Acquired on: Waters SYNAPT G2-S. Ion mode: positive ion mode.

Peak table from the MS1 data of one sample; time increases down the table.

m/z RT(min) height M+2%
157.9658 1.05 1.1e3 -
203.9726 1.05 9.9e2 -
126.9477 1.05 9.3e2 -
135.0299 1.05 8.6e2 -
275.5663 1.05 8.4e2 -
249.0272 1.05 8.3e2 -
114.9478 1.05 7.7e2 -
167.9738 1.05 7.6e2 -
226.9633 1.05 7.5e2 -
197.0034 1.05 6.8e2 -
170.0125 1.05 6.6e2 -
163.9687 1.05 6.1e2 -
298.5694 1.05 5.5e2 -
265.0250 1.05 5.3e2 -
128.0237 1.05 4.3e2 -
127.9790 1.05 4.0e2 -
355.0711 1.11 1.3e3 -
193.9307 1.11 1.1e3 -
155.9731 1.11 7.1e2 -
189.0185 1.11 6.8e2 -
316.9951 1.11 6.4e2 -
153.9122 1.11 6.1e2 -
144.9583 1.11 4.1e2 -
358.0089 1.19 1.5e3 -
238.9738 1.19 1.5e3 -
225.9661 1.19 1.5e3 -
300.9958 1.19 1.3e3 -
124.0393 1.19 1.2e3 -
123.3133 1.19 1.2e3 -
105.0445 1.19 9.7e2 -
241.0135 1.19 9.2e2 -
123.2634 1.19 8.5e2 -
211.9437 1.19 7.8e2 -
207.9812 1.19 4.8e2 -
196.9881 1.19 4.5e2 -
301.0752 1.19 4.3e2 -
239.9813 1.25 9.3e2 -
156.9807 1.33 1.7e3 -
177.1273 1.33 5.9e2 -
186.9680 1.33 4.9e2 -
